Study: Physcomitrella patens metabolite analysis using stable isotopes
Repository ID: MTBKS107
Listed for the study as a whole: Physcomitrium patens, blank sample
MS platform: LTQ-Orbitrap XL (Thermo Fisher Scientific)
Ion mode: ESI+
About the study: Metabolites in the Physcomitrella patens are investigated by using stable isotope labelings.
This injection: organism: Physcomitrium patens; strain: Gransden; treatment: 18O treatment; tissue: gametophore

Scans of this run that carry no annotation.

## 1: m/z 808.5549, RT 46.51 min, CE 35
[
776.394 100%
775.450 45%
667.483 11%
551.341 7%
498.302 6%
592.464 5%
593.514 5%
]

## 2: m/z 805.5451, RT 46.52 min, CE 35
[
774.476 100%
773.397 56%
549.327 9%
590.465 6%
497.356 6%
548.415 6%
479.327 6%
788.602 6%
550.429 5%
496.183 5%
591.569 5%
762.428 4%
]

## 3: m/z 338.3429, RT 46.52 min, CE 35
[
321.270 100%
303.306 73%
254.259 8%
240.206 8%
226.179 7%
268.275 6%
177.161 5%
212.271 5%
135.156 5%
149.082 5%
282.312 4%
]

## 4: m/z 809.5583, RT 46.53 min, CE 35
[
777.463 100%
776.457 54%
552.317 7%
668.595 5%
549.538 4%
]

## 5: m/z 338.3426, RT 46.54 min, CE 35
[
321.260 100%
303.350 69%
322.298 23%
240.253 7%
254.259 7%
226.248 7%
163.121 7%
210.186 6%
282.248 5%
184.222 5%
205.236 4%
]

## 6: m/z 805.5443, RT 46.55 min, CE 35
[
775.407 100%
774.478 82%
550.403 12%
773.758 12%
497.585 8%
480.399 7%
498.532 6%
665.174 6%
665.985 5%
548.278 5%
549.331 4%
592.625 4%
763.641 4%
]

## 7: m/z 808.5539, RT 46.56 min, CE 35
[
775.456 100%
776.465 95%
498.374 13%
551.315 11%
667.433 8%
549.443 8%
499.397 5%
550.401 5%
497.338 5%
592.429 5%
593.418 5%
774.703 4%
789.647 4%
790.414 4%
]

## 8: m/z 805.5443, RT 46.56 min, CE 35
[
774.357 100%
773.358 49%
549.404 10%
664.543 9%
479.351 8%
788.484 8%
591.429 6%
665.567 6%
548.358 6%
787.663 5%
762.339 5%
590.189 4%
]

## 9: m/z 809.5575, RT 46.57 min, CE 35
[
777.439 100%
776.393 80%
550.501 9%
551.644 8%
552.420 7%
498.409 5%
667.414 5%
499.513 5%
]

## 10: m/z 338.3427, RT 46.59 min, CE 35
[
321.265 100%
303.340 69%
240.266 8%
280.293 8%
268.199 7%
254.223 6%
226.246 6%
282.315 6%
135.148 5%
198.180 5%
163.186 5%
210.251 4%
]

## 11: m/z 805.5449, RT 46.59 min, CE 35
[
775.467 100%
774.426 55%
550.308 9%
498.514 9%
788.510 8%
497.406 6%
591.426 6%
480.492 5%
549.303 5%
666.506 4%
]

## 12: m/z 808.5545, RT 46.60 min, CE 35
[
775.428 100%
776.441 91%
550.340 14%
667.635 9%
551.448 7%
666.752 6%
593.318 5%
789.374 5%
552.331 5%
498.415 5%
480.434 4%
592.515 4%
549.263 4%
]

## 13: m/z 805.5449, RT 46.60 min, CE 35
[
774.460 100%
773.368 68%
549.340 13%
497.353 10%
550.336 10%
548.466 8%
498.449 7%
590.208 7%
787.356 7%
665.163 6%
788.445 5%
496.711 4%
478.427 4%
480.366 4%
]

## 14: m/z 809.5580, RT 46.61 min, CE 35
[
777.408 100%
776.485 94%
775.862 19%
667.556 14%
551.502 11%
498.319 8%
499.391 7%
791.436 6%
500.425 6%
552.402 5%
497.510 4%
550.189 4%
482.419 4%
]

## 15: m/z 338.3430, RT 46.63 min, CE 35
[
321.239 100%
303.314 73%
322.394 27%
304.316 17%
280.207 13%
254.308 8%
268.291 7%
149.194 7%
163.197 7%
212.179 6%
282.282 6%
240.234 6%
121.124 5%
135.099 5%
]

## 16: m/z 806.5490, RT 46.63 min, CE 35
[
776.379 100%
775.395 49%
667.533 10%
551.483 8%
549.611 6%
498.522 5%
550.356 5%
592.386 5%
789.857 4%
593.243 4%
]

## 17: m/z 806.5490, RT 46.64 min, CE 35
[
775.429 100%
774.401 66%
550.503 9%
592.467 8%
497.531 8%
548.463 7%
480.755 6%
551.418 6%
773.792 6%
499.292 5%
549.497 5%
666.612 5%
498.400 5%
789.627 4%
]

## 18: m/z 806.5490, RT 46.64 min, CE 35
[
774.401 100%
773.369 49%
549.444 11%
497.440 10%
665.495 8%
496.393 8%
550.440 7%
664.390 6%
548.467 5%
590.209 5%
591.388 4%
623.337 4%
]

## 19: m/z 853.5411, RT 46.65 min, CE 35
[
821.450 100%
820.418 76%
549.343 14%
834.982 11%
711.508 10%
544.269 9%
548.376 7%
527.420 6%
545.399 6%
712.726 5%
834.116 5%
809.530 5%
526.460 4%
637.371 4%
]

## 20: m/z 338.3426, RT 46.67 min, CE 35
[
321.249 100%
303.343 71%
322.236 21%
304.373 15%
226.151 6%
282.314 6%
212.272 6%
280.249 6%
149.074 6%
240.222 6%
268.255 5%
163.194 5%
135.109 5%
198.214 5%
]

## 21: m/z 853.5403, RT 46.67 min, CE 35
[
821.470 100%
820.429 76%
549.463 12%
527.399 9%
712.664 8%
548.263 7%
637.367 7%
544.391 6%
545.287 6%
526.340 6%
835.500 5%
809.245 5%
691.158 5%
711.849 4%
]

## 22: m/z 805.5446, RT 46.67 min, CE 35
[
775.507 100%
774.421 75%
665.584 8%
498.425 7%
789.575 7%
550.347 6%
592.394 6%
548.501 5%
666.530 5%
549.313 5%
497.278 5%
]

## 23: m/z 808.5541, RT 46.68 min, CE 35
[
776.375 100%
775.442 65%
790.292 10%
666.969 10%
497.452 9%
550.419 7%
551.475 7%
592.828 6%
552.492 5%
667.629 5%
593.700 4%
]

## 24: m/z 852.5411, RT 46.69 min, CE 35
[
820.435 100%
711.618 11%
548.329 10%
833.212 9%
834.351 9%
544.262 8%
526.491 8%
809.543 6%
710.651 5%
709.775 5%
792.265 5%
566.330 5%
793.458 4%
]

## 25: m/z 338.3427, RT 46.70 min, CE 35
[
321.268 100%
303.343 72%
322.282 18%
304.377 15%
240.247 9%
280.284 9%
226.218 8%
268.261 6%
163.100 5%
135.145 5%
]

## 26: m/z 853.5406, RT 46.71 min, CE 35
[
821.493 100%
820.396 78%
544.402 12%
549.223 11%
527.507 9%
567.275 8%
834.535 6%
835.482 6%
526.244 6%
545.414 5%
]

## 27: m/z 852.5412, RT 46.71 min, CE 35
[
820.378 100%
548.366 10%
711.664 9%
526.351 7%
833.471 6%
710.662 6%
566.399 5%
709.312 5%
544.370 4%
834.299 4%
]

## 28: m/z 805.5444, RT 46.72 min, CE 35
[
775.480 100%
774.566 40%
550.383 9%
666.409 9%
592.530 7%
549.415 7%
763.247 6%
789.526 6%
497.392 5%
665.602 5%
]

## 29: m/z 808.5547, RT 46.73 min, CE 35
[
776.423 100%
775.566 70%
667.498 23%
550.335 9%
593.414 8%
666.387 8%
498.299 6%
551.365 6%
790.386 5%
]

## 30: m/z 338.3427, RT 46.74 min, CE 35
[
321.275 100%
303.372 65%
322.373 21%
254.270 7%
163.214 6%
149.111 6%
212.191 5%
268.265 5%
135.064 5%
280.258 5%
177.188 5%
184.182 5%
282.302 4%
]

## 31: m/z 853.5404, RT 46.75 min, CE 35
[
821.467 100%
820.436 75%
548.327 17%
567.262 10%
549.326 9%
527.409 8%
669.558 6%
544.332 6%
711.562 6%
566.156 5%
637.464 5%
545.509 4%
]

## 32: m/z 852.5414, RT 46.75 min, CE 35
[
820.473 100%
548.367 9%
819.791 8%
526.462 7%
834.391 6%
544.509 6%
566.419 6%
711.641 6%
637.340 6%
792.502 5%
710.635 5%
]

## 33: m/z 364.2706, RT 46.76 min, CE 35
[
347.028 100%
]

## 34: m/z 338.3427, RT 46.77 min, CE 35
[
322.298 100%
304.376 70%
321.243 29%
280.250 25%
210.262 10%
255.266 6%
149.074 5%
283.325 5%
]

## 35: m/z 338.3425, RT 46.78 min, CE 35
[
321.290 100%
303.331 68%
322.254 25%
304.318 16%
254.283 9%
280.344 8%
212.190 8%
163.188 7%
268.277 6%
135.161 6%
184.141 6%
226.203 5%
282.258 5%
177.195 5%
]

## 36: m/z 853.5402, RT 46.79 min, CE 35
[
821.436 100%
820.460 75%
548.349 8%
567.399 7%
545.362 7%
544.297 7%
527.427 6%
637.471 6%
711.402 5%
526.345 4%
669.537 4%
]

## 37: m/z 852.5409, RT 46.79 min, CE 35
[
820.404 100%
548.409 9%
834.347 8%
833.426 7%
544.402 7%
526.362 6%
711.755 6%
637.239 5%
566.376 5%
710.505 4%
]

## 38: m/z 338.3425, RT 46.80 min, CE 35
[
322.291 100%
321.299 47%
303.325 31%
280.229 22%
210.210 10%
149.183 6%
163.078 5%
135.131 5%
269.298 4%
283.356 4%
177.125 4%
212.223 4%
]

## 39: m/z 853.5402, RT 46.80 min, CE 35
[
821.427 100%
822.514 42%
567.451 10%
549.370 9%
545.404 6%
712.485 6%
527.366 5%
637.318 4%
]

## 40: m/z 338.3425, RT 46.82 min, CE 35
[
321.307 100%
303.320 69%
322.370 24%
304.346 14%
254.313 9%
240.233 9%
268.323 8%
280.319 7%
149.090 7%
226.235 6%
212.232 6%
177.150 6%
282.315 5%
]

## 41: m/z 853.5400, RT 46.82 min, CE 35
[
821.497 100%
820.483 97%
548.341 16%
527.450 14%
549.404 14%
545.220 11%
544.357 9%
711.421 7%
809.482 6%
566.278 6%
637.441 5%
526.268 5%
567.338 5%
669.470 4%
]

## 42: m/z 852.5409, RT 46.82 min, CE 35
[
820.384 100%
548.381 16%
544.295 12%
637.266 7%
833.509 6%
834.324 5%
566.171 4%
711.579 4%
526.401 4%
]

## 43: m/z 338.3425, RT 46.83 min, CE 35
[
322.286 100%
304.358 67%
280.234 27%
321.285 27%
303.338 17%
210.250 10%
241.211 5%
]

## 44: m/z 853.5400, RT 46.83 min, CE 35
[
821.370 100%
822.449 50%
549.409 10%
545.326 9%
527.471 7%
567.401 4%
]

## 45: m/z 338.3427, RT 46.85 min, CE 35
[
321.311 100%
303.344 73%
322.370 23%
304.352 19%
240.259 8%
212.236 7%
226.272 7%
254.199 6%
282.292 6%
149.143 6%
163.167 5%
135.119 5%
]

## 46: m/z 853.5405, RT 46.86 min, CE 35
[
821.329 100%
820.391 57%
549.297 12%
548.335 9%
545.309 8%
544.417 5%
567.308 5%
834.459 5%
]

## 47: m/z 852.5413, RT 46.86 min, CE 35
[
820.340 100%
544.370 8%
548.412 7%
834.393 6%
711.673 6%
526.382 5%
566.165 4%
]

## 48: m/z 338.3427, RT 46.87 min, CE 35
[
322.334 100%
304.283 76%
280.316 19%
321.245 10%
210.163 8%
255.292 6%
269.334 5%
283.301 5%
227.226 5%
252.296 4%
]

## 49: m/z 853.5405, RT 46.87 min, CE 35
[
821.324 100%
822.401 44%
549.470 9%
545.425 9%
527.440 5%
637.287 5%
]

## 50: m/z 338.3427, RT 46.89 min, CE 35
[
321.256 100%
303.338 76%
322.255 22%
240.294 7%
268.254 7%
254.262 7%
226.251 6%
135.050 6%
184.105 5%
198.185 5%
163.203 5%
]

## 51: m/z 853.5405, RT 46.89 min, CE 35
[
821.538 100%
820.440 96%
527.526 13%
549.361 13%
548.304 13%
637.392 7%
545.242 6%
669.434 6%
373.056 5%
711.536 5%
690.618 5%
544.000 4%
728.743 4%
810.659 4%
]

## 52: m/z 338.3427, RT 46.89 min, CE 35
[
322.366 100%
321.231 25%
280.306 22%
210.257 10%
149.133 4%
]

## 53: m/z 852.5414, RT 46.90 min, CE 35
[
820.406 100%
544.327 15%
711.881 12%
637.367 9%
548.353 7%
834.479 7%
833.446 7%
710.688 6%
793.642 5%
706.314 5%
]

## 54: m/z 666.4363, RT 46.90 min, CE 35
[
648.503 100%
647.416 47%
410.335 28%
496.385 28%
339.403 20%
504.475 18%
503.450 14%
630.569 13%
269.193 11%
649.377 11%
609.462 11%
521.391 11%
428.161 9%
585.188 9%
]

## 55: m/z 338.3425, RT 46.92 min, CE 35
[
321.265 100%
322.325 23%
254.280 8%
268.306 8%
226.207 7%
240.284 7%
135.097 6%
282.210 6%
198.190 6%
212.196 6%
163.195 6%
177.199 5%
]

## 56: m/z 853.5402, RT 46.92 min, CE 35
[
821.383 100%
820.366 69%
545.419 15%
567.422 9%
637.250 9%
549.379 9%
638.389 8%
548.388 7%
527.451 7%
544.412 6%
835.657 6%
834.776 5%
526.525 4%
]

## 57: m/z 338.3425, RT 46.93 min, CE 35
[
280.270 100%
210.191 55%
283.321 34%
241.255 34%
149.164 31%
135.096 28%
254.242 26%
163.179 24%
226.259 24%
212.201 24%
109.119 20%
184.195 20%
114.105 19%
177.160 18%
]

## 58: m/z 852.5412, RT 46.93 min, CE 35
[
820.386 100%
544.367 11%
548.445 10%
526.316 8%
833.345 7%
711.387 6%
834.422 5%
]

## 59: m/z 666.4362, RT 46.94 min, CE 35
[
410.129 100%
648.371 99%
496.408 49%
646.951 48%
647.737 45%
339.270 24%
478.300 18%
525.389 17%
607.364 15%
362.320 15%
634.500 14%
310.822 14%
503.007 13%
399.663 12%
]

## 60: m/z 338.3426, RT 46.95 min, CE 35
[
321.240 100%
303.349 83%
322.262 22%
304.370 17%
254.278 8%
226.267 8%
268.267 7%
282.248 7%
135.173 6%
123.090 6%
177.214 6%
163.183 5%
156.205 4%
]

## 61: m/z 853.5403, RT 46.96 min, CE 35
[
821.432 100%
820.402 82%
548.291 10%
549.355 10%
545.433 8%
637.340 8%
544.392 6%
567.296 6%
566.238 5%
527.451 5%
711.512 4%
835.485 4%
]

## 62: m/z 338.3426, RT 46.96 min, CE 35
[
322.299 100%
304.354 83%
303.335 19%
210.196 9%
255.291 6%
269.328 6%
163.129 5%
177.162 5%
241.272 5%
268.311 4%
]

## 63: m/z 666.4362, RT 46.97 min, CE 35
[
648.423 100%
496.485 35%
410.288 31%
504.396 21%
478.437 17%
330.381 13%
385.686 12%
620.479 11%
339.235 11%
440.041 10%
427.945 10%
574.293 8%
407.936 7%
603.835 7%
]

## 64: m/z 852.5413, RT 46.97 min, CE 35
[
820.320 100%
548.392 10%
544.223 9%
526.525 7%
711.522 7%
710.583 7%
834.467 5%
833.769 5%
566.433 5%
729.745 5%
]

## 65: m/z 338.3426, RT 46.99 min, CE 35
[
321.278 100%
303.323 66%
322.389 20%
304.325 18%
254.254 7%
149.191 7%
226.280 7%
268.328 7%
240.303 6%
212.112 6%
135.112 5%
198.250 5%
205.176 4%
184.190 4%
]

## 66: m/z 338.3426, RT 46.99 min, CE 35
[
322.316 100%
280.297 16%
210.187 7%
283.327 6%
149.195 4%
]

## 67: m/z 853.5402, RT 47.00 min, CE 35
[
821.382 100%
820.508 55%
548.293 17%
819.904 11%
545.336 9%
549.289 9%
544.340 8%
637.372 6%
526.378 5%
810.583 5%
566.374 5%
711.827 5%
]

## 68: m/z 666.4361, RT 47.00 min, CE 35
[
648.494 100%
647.550 74%
496.444 48%
339.331 47%
410.394 41%
478.530 26%
631.190 16%
483.357 15%
353.202 14%
630.465 14%
340.212 13%
311.370 13%
622.311 12%
495.780 11%
]

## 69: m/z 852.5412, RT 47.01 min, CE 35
[
820.341 100%
548.408 16%
711.683 9%
834.301 9%
544.287 8%
815.613 6%
526.432 6%
566.374 5%
710.523 5%
637.480 4%
669.508 4%
]

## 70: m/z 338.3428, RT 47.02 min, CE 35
[
321.250 100%
303.344 67%
322.346 23%
304.365 13%
149.124 8%
254.212 7%
198.104 7%
226.226 7%
268.249 6%
240.266 6%
135.158 6%
212.189 6%
282.268 6%
163.162 6%
]

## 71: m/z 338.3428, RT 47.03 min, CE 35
[
322.312 100%
304.363 60%
321.314 26%
280.243 16%
283.317 5%
149.085 5%
255.312 5%
135.118 4%
163.158 4%
]

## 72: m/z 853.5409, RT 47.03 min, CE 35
[
821.478 100%
820.427 56%
549.328 12%
545.324 9%
566.422 8%
637.356 6%
544.151 6%
526.327 5%
548.250 5%
]

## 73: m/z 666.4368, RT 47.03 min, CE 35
[
648.409 100%
647.631 92%
495.929 43%
410.240 31%
338.820 26%
630.493 25%
340.284 22%
478.302 18%
649.237 16%
496.606 15%
385.378 14%
617.319 14%
280.197 14%
608.201 13%
]

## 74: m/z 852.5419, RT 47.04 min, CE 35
[
820.330 100%
548.417 16%
833.547 11%
711.668 9%
637.348 8%
544.334 7%
834.619 6%
792.591 6%
808.506 5%
526.239 4%
566.474 4%
]

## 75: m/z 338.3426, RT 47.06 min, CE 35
[
321.271 100%
303.309 66%
322.377 20%
304.311 16%
268.296 9%
240.244 8%
254.316 8%
226.270 7%
282.320 6%
212.268 5%
198.202 5%
184.137 5%
135.059 5%
177.198 5%
]

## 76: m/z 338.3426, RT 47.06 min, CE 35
[
322.314 100%
304.367 73%
280.213 17%
210.250 8%
269.267 5%
241.274 5%
149.148 4%
283.348 4%
]

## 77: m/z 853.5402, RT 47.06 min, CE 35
[
821.486 100%
820.415 58%
711.582 11%
637.353 9%
544.315 7%
545.356 7%
549.302 7%
548.324 7%
669.455 5%
527.424 5%
566.360 4%
835.606 4%
]

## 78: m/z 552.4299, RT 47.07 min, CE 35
[
536.461 100%
498.373 31%
431.371 20%
414.502 20%
400.289 15%
413.338 15%
360.408 14%
480.482 13%
535.520 12%
225.285 11%
432.353 11%
221.171 11%
347.418 10%
346.326 9%
]

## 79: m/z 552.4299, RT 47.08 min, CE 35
[
535.408 100%
497.508 26%
461.477 24%
431.401 18%
429.956 15%
399.388 14%
413.507 10%
306.295 9%
473.370 9%
210.254 8%
175.138 8%
483.294 8%
401.422 8%
479.511 8%
]

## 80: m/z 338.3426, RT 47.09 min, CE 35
[
321.270 100%
303.313 63%
322.381 21%
240.254 9%
254.227 8%
268.252 7%
149.189 7%
282.332 7%
226.285 7%
163.114 5%
135.128 5%
184.166 4%
177.120 4%
]

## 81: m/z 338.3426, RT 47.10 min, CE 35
[
322.293 100%
304.381 62%
321.261 28%
280.269 11%
255.269 5%
241.283 5%
269.263 5%
149.128 4%
]

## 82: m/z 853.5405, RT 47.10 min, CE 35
[
821.383 100%
820.521 72%
549.464 15%
548.326 9%
711.696 7%
544.524 7%
527.541 6%
545.329 5%
712.659 5%
834.562 5%
809.400 5%
835.520 5%
526.422 5%
]

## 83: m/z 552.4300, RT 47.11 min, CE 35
[
536.385 100%
432.369 15%
414.298 13%
498.479 12%
347.391 12%
413.396 12%
431.413 11%
400.403 10%
401.342 8%
442.144 8%
497.651 8%
462.376 8%
210.131 7%
277.348 7%
]

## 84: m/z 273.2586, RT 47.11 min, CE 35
[
163.145 100%
149.137 91%
217.250 62%
177.138 50%
203.149 45%
135.169 25%
189.148 23%
123.092 15%
191.144 14%
95.046 13%
231.181 10%
114.130 10%
175.170 9%
255.250 9%
]

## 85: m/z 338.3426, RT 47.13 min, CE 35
[
321.255 100%
303.349 72%
322.325 23%
304.359 19%
212.266 6%
149.130 6%
163.159 6%
135.150 5%
191.210 4%
]

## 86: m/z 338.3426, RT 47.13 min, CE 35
[
322.364 100%
304.375 81%
321.718 52%
280.258 17%
210.172 8%
255.290 6%
269.300 6%
283.245 6%
149.187 5%
213.263 4%
]

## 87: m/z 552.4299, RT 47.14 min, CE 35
[
536.497 100%
535.869 41%
432.354 39%
498.545 34%
480.473 21%
430.149 17%
431.327 17%
462.307 16%
454.325 15%
361.341 15%
400.318 15%
399.428 15%
444.493 14%
442.267 13%
]

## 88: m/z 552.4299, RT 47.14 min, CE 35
[
535.374 100%
497.521 26%
413.460 19%
431.463 18%
461.421 13%
479.298 12%
361.390 11%
455.517 10%
277.340 10%
430.306 10%
276.196 9%
453.437 9%
400.462 9%
415.464 9%
]

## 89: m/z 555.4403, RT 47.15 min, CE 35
[
537.411 100%
499.445 24%
432.466 22%
536.525 21%
498.444 17%
463.427 14%
400.450 13%
433.514 13%
401.382 12%
337.210 12%
281.236 10%
445.424 10%
415.343 9%
285.297 9%
]

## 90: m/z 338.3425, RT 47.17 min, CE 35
[
321.291 100%
303.302 62%
322.332 22%
240.244 9%
268.291 7%
149.103 6%
254.268 6%
212.200 6%
198.244 5%
282.239 5%
110.936 4%
]

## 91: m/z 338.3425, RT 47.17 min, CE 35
[
322.294 100%
304.374 80%
303.324 18%
280.335 15%
210.198 8%
149.181 5%
]
